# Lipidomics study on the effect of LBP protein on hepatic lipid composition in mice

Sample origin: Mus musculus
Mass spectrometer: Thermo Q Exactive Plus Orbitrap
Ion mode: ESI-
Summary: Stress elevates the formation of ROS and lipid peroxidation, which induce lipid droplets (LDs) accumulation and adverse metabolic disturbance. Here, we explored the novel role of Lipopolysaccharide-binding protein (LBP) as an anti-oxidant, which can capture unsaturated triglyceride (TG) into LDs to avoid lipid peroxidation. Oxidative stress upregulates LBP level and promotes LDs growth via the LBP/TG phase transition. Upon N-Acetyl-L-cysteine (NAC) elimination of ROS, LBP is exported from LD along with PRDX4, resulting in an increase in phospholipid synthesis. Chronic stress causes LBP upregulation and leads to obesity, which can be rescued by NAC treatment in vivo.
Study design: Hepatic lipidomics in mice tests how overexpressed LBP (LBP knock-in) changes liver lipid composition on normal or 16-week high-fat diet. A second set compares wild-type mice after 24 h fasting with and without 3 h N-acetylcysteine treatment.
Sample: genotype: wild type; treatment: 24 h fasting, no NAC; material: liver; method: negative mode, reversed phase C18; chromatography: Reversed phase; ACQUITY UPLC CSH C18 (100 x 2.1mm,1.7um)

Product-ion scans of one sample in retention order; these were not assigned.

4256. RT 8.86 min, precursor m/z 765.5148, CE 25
BEGIN PEAKS
- [85.0569,4]
- [140.0112,12]
- [196.0368,7]
- [229.1959,5]
- [230.1996,5]
- [241.2167,4]
- [255.2329,55]
- [256.2362,65]
- [257.2393,39]
- [258.2417,7]
- [281.2477,4]
- [283.2425,20]
- [284.2458,32]
- [285.2513,16]
- [286.2536,4]
- [301.2241,9]
- [303.2339,14]
- [304.2369,6]
- [305.2451,5]
- [327.2326,41]
- [328.2361,81]
- [329.2397,65]
- [330.2421,29]
- [452.2754,4]
- [453.2808,11]
- [454.2837,16]
- [455.2901,6]
- [765.5189,100]
END PEAKS

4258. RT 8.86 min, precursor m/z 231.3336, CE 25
BEGIN PEAKS
- [99.9251,61]
- [110.9422,14]
- [115.9196,59]
- [116.9276,34]
- [143.9517,25]
- [144.9223,35]
- [175.9413,44]
- [186.9329,25]
- [187.9414,100]
- [229.1880,21]
END PEAKS

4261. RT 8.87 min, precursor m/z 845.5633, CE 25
BEGIN PEAKS
- [87.0075,25]
- [88.0029,100]
- [128.0993,2]
- [255.2322,6]
- [279.2340,13]
- [482.2820,3]
- [646.7460,3]
- [700.2087,3]
- [742.5379,9]
- [845.5649,10]
END PEAKS

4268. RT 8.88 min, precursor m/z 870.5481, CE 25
BEGIN PEAKS
- [112.9847,100]
- [152.9949,2]
- [255.2327,13]
- [259.2435,2]
- [279.2336,2]
- [303.2330,31]
- [391.2262,2]
- [434.2699,1]
- [439.2257,1]
- [452.2789,3]
- [738.5087,17]
- [742.5403,2]
- [780.5214,2]
- [870.5519,23]
END PEAKS

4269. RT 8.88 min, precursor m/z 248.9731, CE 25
BEGIN PEAKS
- [248.9731,100]
- [249.0358,1]
- [249.1493,1]
END PEAKS

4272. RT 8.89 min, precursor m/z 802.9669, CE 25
BEGIN PEAKS
- [168.0424,3]
- [224.0693,2]
- [255.2328,32]
- [256.2357,3]
- [279.2328,100]
- [280.2361,10]
- [462.2996,1]
- [480.3093,6]
- [742.5399,45]
- [743.5428,13]
END PEAKS

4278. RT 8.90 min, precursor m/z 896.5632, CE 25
BEGIN PEAKS
- [84.9467,2]
- [112.9847,48]
- [122.0001,2]
- [139.0040,2]
- [140.0108,4]
- [144.9104,2]
- [152.9952,10]
- [196.0364,3]
- [214.8690,2]
- [248.8685,2]
- [255.2324,4]
- [259.2431,4]
- [281.2135,2]
- [281.2486,42]
- [301.2059,10]
- [301.2482,4]
- [303.2329,100]
- [314.1974,2]
- [329.2495,8]
- [417.2426,6]
- [460.2828,4]
- [478.2929,8]
- [489.2032,2]
- [577.7018,2]
- [764.5222,64]
- [806.5353,11]
- [836.5544,4]
- [896.5679,84]
END PEAKS

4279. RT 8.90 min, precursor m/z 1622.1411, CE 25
BEGIN PEAKS
- [79.7809,3]
- [87.6676,3]
- [104.1431,3]
- [130.6675,3]
- [131.1856,3]
- [162.9778,3]
- [168.0409,3]
- [201.1336,4]
- [219.3804,3]
- [255.2329,24]
- [269.2488,32]
- [279.2331,78]
- [283.2408,16]
- [301.2250,11]
- [327.2329,51]
- [451.1230,3]
- [494.3255,13]
- [626.3207,4]
- [658.1528,4]
- [715.9505,3]
- [742.5396,88]
- [802.5555,5]
- [804.5557,100]
- [856.9011,3]
- [863.5541,6]
- [864.5657,6]
- [1209.3093,4]
- [1422.5598,4]
END PEAKS

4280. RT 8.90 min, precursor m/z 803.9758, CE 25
BEGIN PEAKS
- [168.0425,3]
- [224.0688,2]
- [255.2328,35]
- [256.2361,21]
- [279.2328,100]
- [280.2361,72]
- [281.2389,3]
- [301.2057,1]
- [462.3018,1]
- [480.3109,5]
- [481.3116,6]
- [742.5367,4]
- [743.5430,84]
- [744.5470,10]
END PEAKS

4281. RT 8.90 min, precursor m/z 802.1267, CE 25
BEGIN PEAKS
- [168.0434,2]
- [224.0691,1]
- [255.2328,32]
- [279.2329,100]
- [462.2993,1]
- [480.3083,5]
- [742.5402,58]
END PEAKS

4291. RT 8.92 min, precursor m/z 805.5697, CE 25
BEGIN PEAKS
- [168.0423,3]
- [224.0688,1]
- [255.2330,21]
- [256.2362,26]
- [256.2672,1]
- [257.2392,11]
- [258.2408,4]
- [269.2480,2]
- [279.2330,61]
- [280.2362,81]
- [281.2392,49]
- [282.2418,13]
- [301.2223,4]
- [327.2328,2]
- [328.2371,1]
- [480.3114,2]
- [481.3148,4]
- [482.3138,4]
- [483.3183,3]
- [743.5436,9]
- [744.5465,11]
- [745.5491,100]
- [805.5642,2]
END PEAKS

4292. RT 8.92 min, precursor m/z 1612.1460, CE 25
BEGIN PEAKS
- [85.3940,4]
- [168.0422,2]
- [192.1349,1]
- [224.0690,2]
- [255.2316,3]
- [279.2329,93]
- [280.2359,3]
- [281.2122,1]
- [281.2484,42]
- [301.2034,3]
- [301.2468,2]
- [303.2336,6]
- [304.2361,4]
- [488.3146,1]
- [504.3142,1]
- [506.3248,6]
- [726.3740,1]
- [742.5383,2]
- [743.5417,3]
- [744.5397,2]
- [766.5269,1]
- [767.5433,2]
- [768.5549,100]
- [769.5552,3]
- [792.5564,2]
- [793.5612,4]
- [794.5590,2]
- [828.5750,4]
END PEAKS

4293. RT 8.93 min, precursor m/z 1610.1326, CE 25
BEGIN PEAKS
- [77.2110,4]
- [125.3510,4]
- [125.7003,4]
- [226.6280,8]
- [226.6537,6]
- [255.2328,38]
- [259.2434,5]
- [279.2329,100]
- [281.2488,32]
- [301.2122,6]
- [303.2327,79]
- [327.2312,4]
- [329.2495,5]
- [421.4138,4]
- [480.3078,9]
- [506.3288,7]
- [742.5389,68]
- [766.5391,39]
- [768.5526,47]
- [788.5349,4]
- [791.5382,7]
- [792.5552,78]
- [802.5632,6]
- [1193.8888,4]
- [1493.4626,4]
END PEAKS

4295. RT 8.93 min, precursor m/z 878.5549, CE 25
BEGIN PEAKS
- [78.9584,1]
- [90.9519,3]
- [90.9576,1]
- [122.0009,1]
- [140.9650,1]
- [168.0423,3]
- [205.1971,1]
- [224.0695,3]
- [259.2432,5]
- [279.2311,1]
- [281.2487,16]
- [283.2413,9]
- [303.2329,100]
- [307.2646,39]
- [327.2327,28]
- [329.2487,34]
- [375.2310,5]
- [418.2720,3]
- [436.2829,5]
- [506.3263,3]
- [514.3329,2]
- [532.3408,9]
- [675.7924,1]
- [716.5084,1]
- [746.5125,21]
- [788.5208,1]
- [818.5706,84]
- [878.5589,27]
END PEAKS

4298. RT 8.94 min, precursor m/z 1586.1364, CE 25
BEGIN PEAKS
- [82.5036,2]
- [85.3942,2]
- [168.0423,2]
- [224.0678,1]
- [255.2327,18]
- [279.2328,100]
- [280.2370,1]
- [281.2484,23]
- [303.2320,1]
- [480.3092,3]
- [504.3088,1]
- [506.3252,3]
- [742.5398,58]
- [768.5550,59]
- [802.5601,3]
- [828.5781,3]
END PEAKS

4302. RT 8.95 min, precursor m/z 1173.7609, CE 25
BEGIN PEAKS
- [257.1544,7]
- [277.1803,1]
- [301.2329,3]
- [387.2181,1]
- [605.3892,1]
- [630.7230,1]
- [677.4088,1]
- [895.5775,2]
- [955.5961,1]
- [1117.6772,1]
- [1173.7621,100]
END PEAKS

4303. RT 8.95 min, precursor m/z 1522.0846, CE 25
BEGIN PEAKS
- [75.8063,1]
- [78.9579,1]
- [82.0557,3]
- [140.0109,3]
- [196.0378,2]
- [205.1954,1]
- [255.2328,40]
- [256.2356,1]
- [259.2431,6]
- [303.2328,100]
- [304.2377,1]
- [327.2321,1]
- [328.2358,1]
- [434.2671,2]
- [452.2784,10]
- [738.5085,77]
- [739.5145,2]
- [763.5120,1]
- [764.5154,1]
END PEAKS

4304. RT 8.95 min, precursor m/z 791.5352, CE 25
BEGIN PEAKS
- [93.8591,5]
- [110.9459,6]
- [140.0107,10]
- [255.2323,13]
- [256.2352,10]
- [279.2323,34]
- [280.2358,23]
- [281.2488,24]
- [282.2533,33]
- [283.2489,25]
- [284.2478,23]
- [285.2497,9]
- [301.2324,38]
- [327.2339,31]
- [328.2370,54]
- [329.2406,26]
- [331.2654,29]
- [332.2677,26]
- [480.3028,7]
- [659.1913,6]
- [753.8380,8]
- [791.5391,100]
END PEAKS

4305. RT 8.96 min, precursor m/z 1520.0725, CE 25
BEGIN PEAKS
- [84.7229,3]
- [105.2016,3]
- [140.0111,6]
- [140.5807,3]
- [196.0383,4]
- [229.1950,3]
- [255.2328,75]
- [259.2435,6]
- [283.2434,22]
- [301.1974,5]
- [301.2382,12]
- [303.2330,100]
- [327.2328,55]
- [336.5179,3]
- [434.2750,3]
- [452.2787,18]
- [677.0964,3]
- [738.5078,77]
- [762.5082,75]
- [865.7423,3]
- [1067.1991,3]
END PEAKS

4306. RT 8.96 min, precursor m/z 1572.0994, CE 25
BEGIN PEAKS
- [86.9730,8]
- [281.2498,53]
- [283.2425,31]
- [303.2318,47]
- [327.2335,92]
- [358.6485,9]
- [478.2930,17]
- [623.6443,11]
- [738.5125,15]
- [788.5222,100]
END PEAKS

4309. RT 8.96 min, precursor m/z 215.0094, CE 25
BEGIN PEAKS
- [214.9599,1]
- [215.0094,100]
- [215.0479,1]
- [215.0574,1]
- [215.1281,1]
END PEAKS

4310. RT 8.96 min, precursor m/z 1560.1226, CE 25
BEGIN PEAKS
- [82.5036,3]
- [82.5096,1]
- [168.0424,1]
- [185.6296,1]
- [224.0695,1]
- [255.2329,27]
- [279.2330,83]
- [279.2602,1]
- [301.2291,3]
- [303.2333,2]
- [462.2990,1]
- [480.3085,6]
- [742.5401,100]
- [802.5607,6]
END PEAKS

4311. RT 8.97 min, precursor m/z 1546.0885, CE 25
BEGIN PEAKS
- [77.9113,5]
- [102.5492,6]
- [134.0992,5]
- [135.1688,5]
- [144.9064,6]
- [190.1592,5]
- [196.0379,10]
- [255.2325,78]
- [256.2368,18]
- [281.2488,32]
- [283.2436,20]
- [284.2473,6]
- [303.2324,100]
- [304.2371,35]
- [327.2329,73]
- [328.2343,27]
- [336.8653,5]
- [452.2785,13]
- [738.5076,47]
- [739.5126,47]
- [762.5115,28]
- [763.5123,29]
- [788.5175,38]
- [789.5286,38]
END PEAKS

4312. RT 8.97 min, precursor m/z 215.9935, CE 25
BEGIN PEAKS
- [144.0085,2]
- [215.9934,100]
END PEAKS

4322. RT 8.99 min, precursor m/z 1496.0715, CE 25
BEGIN PEAKS
- [78.9579,2]
- [82.0557,2]
- [140.0110,3]
- [196.0378,3]
- [205.1955,1]
- [255.2327,42]
- [256.2361,10]
- [259.2427,6]
- [260.2463,2]
- [303.2327,100]
- [304.2361,30]
- [434.2684,2]
- [452.2783,10]
- [453.2815,4]
- [738.5085,48]
- [739.5117,50]
END PEAKS

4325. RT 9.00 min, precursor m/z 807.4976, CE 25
BEGIN PEAKS
- [140.0113,5]
- [152.9950,5]
- [166.0080,2]
- [184.8743,2]
- [196.0381,2]
- [255.2326,45]
- [256.2363,26]
- [259.2440,5]
- [260.2470,5]
- [280.2372,4]
- [281.2401,2]
- [282.2449,3]
- [301.2098,5]
- [303.2328,96]
- [304.2363,82]
- [304.2763,3]
- [367.9881,2]
- [392.2309,3]
- [435.2687,2]
- [452.2787,7]
- [453.2812,9]
- [672.1852,2]
- [720.4825,3]
- [739.5114,100]
- [739.6658,3]
- [747.5607,7]
- [767.6198,2]
- [807.5023,5]
END PEAKS

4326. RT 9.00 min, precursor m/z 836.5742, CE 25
BEGIN PEAKS
- [78.9579,16]
- [96.9593,5]
- [96.9690,2]
- [152.9948,37]
- [153.9988,3]
- [229.1955,3]
- [283.2371,11]
- [283.2695,53]
- [284.2679,22]
- [285.2698,8]
- [309.2808,3]
- [327.2326,88]
- [327.2774,3]
- [328.2365,5]
- [329.2485,13]
- [419.2568,41]
- [420.2595,16]
- [421.2646,8]
- [437.2672,14]
- [438.2717,7]
- [439.2741,3]
- [448.3204,6]
- [465.2400,6]
- [466.3301,28]
- [466.3985,3]
- [748.5012,4]
- [749.5084,65]
- [776.5603,100]
END PEAKS

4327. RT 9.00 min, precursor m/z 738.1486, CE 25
BEGIN PEAKS
- [140.0110,3]
- [196.0371,2]
- [205.1966,2]
- [255.2328,40]
- [259.2429,7]
- [301.2215,1]
- [303.2328,100]
- [434.2673,2]
- [452.2782,9]
END PEAKS

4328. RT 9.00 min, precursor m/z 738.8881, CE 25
BEGIN PEAKS
- [78.9578,1]
- [140.0110,4]
- [196.0375,3]
- [205.1958,1]
- [255.2328,43]
- [256.2361,4]
- [259.2430,7]
- [303.2328,100]
- [304.2361,13]
- [434.2687,2]
- [452.2778,9]
- [453.2818,1]
END PEAKS

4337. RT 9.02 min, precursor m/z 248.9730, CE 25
BEGIN PEAKS
- [248.9113,1]
- [248.9731,100]
- [249.0348,1]
- [249.1497,1]
END PEAKS

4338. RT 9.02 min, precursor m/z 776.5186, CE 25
BEGIN PEAKS
- [78.9580,2]
- [140.0113,6]
- [152.9950,1]
- [177.1642,2]
- [196.0368,4]
- [229.1963,7]
- [249.1863,2]
- [253.2172,32]
- [255.2329,18]
- [269.2152,2]
- [269.2487,69]
- [279.2336,3]
- [280.2353,5]
- [281.2426,3]
- [283.2422,38]
- [284.2667,2]
- [297.2224,2]
- [301.2296,5]
- [303.2339,2]
- [308.2658,2]
- [315.2350,2]
- [325.8611,1]
- [327.2330,100]
- [448.2818,2]
- [466.2922,20]
- [480.3072,3]
- [716.5245,22]
END PEAKS

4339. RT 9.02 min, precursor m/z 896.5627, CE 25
BEGIN PEAKS
- [112.9847,93]
- [185.2148,5]
- [196.0354,6]
- [255.2343,7]
- [281.2486,49]
- [303.2326,100]
- [329.2489,11]
- [417.2455,13]
- [478.2903,6]
- [764.5273,58]
- [806.5250,6]
- [823.7058,6]
- [896.5665,77]
END PEAKS

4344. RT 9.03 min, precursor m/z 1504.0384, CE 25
BEGIN PEAKS
- [75.8061,1]
- [78.9579,2]
- [82.0556,1]
- [84.9462,2]
- [140.0110,3]
- [196.0375,3]
- [205.1958,1]
- [255.2327,28]
- [259.2430,6]
- [281.2484,18]
- [301.2196,1]
- [303.2328,100]
- [304.2360,1]
- [329.2486,16]
- [452.2781,8]
- [478.2928,5]
- [738.5087,37]
- [764.5236,42]
END PEAKS

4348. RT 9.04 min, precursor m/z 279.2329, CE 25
BEGIN PEAKS
- [279.1262,3]
- [279.1602,4]
- [279.2036,2]
- [279.2326,100]
END PEAKS

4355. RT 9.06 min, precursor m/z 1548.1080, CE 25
BEGIN PEAKS
- [78.9580,3]
- [84.9469,1]
- [85.0585,2]
- [140.0113,4]
- [196.0376,3]
- [255.2335,8]
- [256.2361,2]
- [259.2436,5]
- [260.2471,2]
- [279.2330,2]
- [281.2486,39]
- [282.2519,10]
- [301.2077,4]
- [303.2008,1]
- [303.2330,100]
- [304.2366,34]
- [305.2383,1]
- [329.2484,12]
- [330.2523,4]
- [478.2912,7]
- [479.2969,4]
- [738.5126,2]
- [739.5124,2]
- [764.5242,50]
- [765.5273,46]
- [773.5208,1]
- [791.5310,2]
- [1216.5770,2]
END PEAKS

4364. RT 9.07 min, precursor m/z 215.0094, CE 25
BEGIN PEAKS
- [215.0094,100]
- [215.0583,1]
- [215.1272,1]
END PEAKS

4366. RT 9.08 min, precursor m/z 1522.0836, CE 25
BEGIN PEAKS
- [75.8064,1]
- [78.9579,1]
- [84.9462,2]
- [140.0108,3]
- [191.1258,1]
- [196.0374,2]
- [205.1951,1]
- [255.2332,8]
- [259.2428,7]
- [281.2125,1]
- [281.2484,35]
- [301.2186,2]
- [303.2328,100]
- [329.2494,4]
- [452.2793,2]
- [460.2845,1]
- [478.2938,9]
- [738.5088,12]
- [764.5237,72]
END PEAKS

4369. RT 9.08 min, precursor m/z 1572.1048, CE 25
BEGIN PEAKS
- [77.5701,1]
- [78.6750,2]
- [78.9576,3]
- [84.9467,2]
- [98.2802,2]
- [140.0110,3]
- [151.4596,2]
- [172.1819,1]
- [196.0374,3]
- [255.2316,4]
- [259.2438,6]
- [260.2450,2]
- [281.2485,44]
- [282.2527,12]
- [301.2263,4]
- [303.2328,100]
- [303.2643,1]
- [304.2001,2]
- [304.2368,27]
- [329.2482,4]
- [394.9907,2]
- [403.9465,2]
- [478.2936,9]
- [479.2972,5]
- [764.5234,43]
- [765.5266,39]
- [788.5251,2]
- [1421.2788,2]
END PEAKS

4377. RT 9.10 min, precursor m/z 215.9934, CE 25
BEGIN PEAKS
- [144.0077,2]
- [215.9929,100]
END PEAKS

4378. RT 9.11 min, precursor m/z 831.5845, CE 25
BEGIN PEAKS
- [168.0424,3]
- [168.0689,1]
- [188.7845,1]
- [224.0681,2]
- [255.2325,18]
- [256.2365,21]
- [257.2395,10]
- [258.2422,3]
- [279.2329,19]
- [280.2364,23]
- [281.2421,16]
- [282.2502,10]
- [283.2571,4]
- [284.2572,2]
- [303.2336,2]
- [305.2487,37]
- [306.2521,58]
- [307.2549,38]
- [308.2571,11]
- [434.4816,1]
- [481.3127,4]
- [482.3165,2]
- [483.3170,2]
- [533.6030,1]
- [763.5104,3]
- [769.5637,7]
- [770.5598,11]
- [771.5647,100]
END PEAKS

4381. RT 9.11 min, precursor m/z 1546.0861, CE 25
BEGIN PEAKS
- [78.6778,4]
- [126.2305,5]
- [140.0117,4]
- [146.8755,4]
- [164.3936,3]
- [196.0373,4]
- [255.2336,33]
- [259.2428,5]
- [281.2502,17]
- [283.2397,5]
- [301.2229,10]
- [303.2328,100]
- [327.2334,19]
- [329.2497,4]
- [452.2800,13]
- [735.7550,3]
- [737.2646,4]
- [738.5082,36]
- [762.5109,20]
- [764.5265,29]
- [788.5233,9]
- [880.6998,4]
END PEAKS

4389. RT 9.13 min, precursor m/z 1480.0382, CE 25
BEGIN PEAKS
- [78.9578,2]
- [84.9470,3]
- [110.9546,2]
- [140.0112,5]
- [196.0373,4]
- [217.1821,1]
- [255.2330,35]
- [259.2438,6]
- [279.2327,100]
- [281.2484,36]
- [301.1989,3]
- [301.2399,5]
- [303.2328,99]
- [304.2367,2]
- [329.2485,8]
- [330.3000,1]
- [434.2717,2]
- [452.2805,6]
- [469.4714,1]
- [478.2952,8]
- [556.9629,2]
- [708.2958,1]
- [714.5085,62]
- [726.7747,2]
- [739.5035,2]
- [764.5239,73]
END PEAKS

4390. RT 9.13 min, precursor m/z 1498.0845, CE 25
BEGIN PEAKS
- [78.9578,1]
- [140.0112,2]
- [196.0373,1]
- [255.2329,30]
- [256.2361,8]
- [279.2329,100]
- [280.2363,25]
- [301.2154,2]
- [434.2675,1]
- [452.2790,5]
- [453.2832,2]
- [714.5088,40]
- [715.5121,37]
END PEAKS

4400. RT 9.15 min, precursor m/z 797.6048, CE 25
BEGIN PEAKS
- [81.9528,2]
- [168.0424,2]
- [224.0698,1]
- [241.2170,33]
- [287.2877,2]
- [288.2924,100]
- [303.2330,2]
- [448.2868,2]
- [466.2939,6]
- [737.5836,60]
END PEAKS

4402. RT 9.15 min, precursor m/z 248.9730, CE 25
BEGIN PEAKS
- [248.9730,100]
- [249.0354,1]
- [249.1495,1]
END PEAKS

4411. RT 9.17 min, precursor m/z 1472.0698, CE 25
BEGIN PEAKS
- [78.9578,1]
- [140.0105,2]
- [196.0384,1]
- [255.2329,33]
- [279.2329,100]
- [452.2787,5]
- [714.5088,66]
END PEAKS

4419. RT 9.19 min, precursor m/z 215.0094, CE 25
BEGIN PEAKS
- [215.0093,100]
- [215.0483,1]
- [215.0587,1]
- [215.1278,1]
END PEAKS

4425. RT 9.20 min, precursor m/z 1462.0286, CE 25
BEGIN PEAKS
- [78.9580,4]
- [140.0111,6]
- [196.0384,5]
- [229.1966,5]
- [255.2325,34]
- [256.2353,6]
- [279.2331,100]
- [280.2358,29]
- [283.2428,25]
- [284.2471,9]
- [301.2158,8]
- [327.2326,77]
- [328.2359,26]
- [346.6907,3]
- [418.2742,7]
- [436.2843,26]
- [437.2891,8]
- [452.2786,6]
- [574.1152,3]
- [714.5076,45]
- [715.5146,45]
- [746.5139,56]
- [747.5172,61]
- [1428.3844,4]
END PEAKS

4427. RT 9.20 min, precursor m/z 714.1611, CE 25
BEGIN PEAKS
- [140.0108,2]
- [196.0385,1]
- [255.2328,31]
- [279.2329,100]
- [434.2667,1]
- [452.2792,5]
END PEAKS

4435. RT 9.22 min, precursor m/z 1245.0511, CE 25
BEGIN PEAKS
- [149.0892,3]
- [255.2327,31]
- [256.2356,10]
- [279.2331,100]
- [280.2365,33]
- [301.2035,6]
- [301.2432,7]
- [452.2793,8]
- [467.7856,3]
- [522.6740,3]
- [714.5079,37]
- [715.5114,44]
- [885.0784,4]
- [905.8604,3]
END PEAKS

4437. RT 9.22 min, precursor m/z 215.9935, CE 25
BEGIN PEAKS
- [144.0086,2]
- [215.9931,100]
END PEAKS
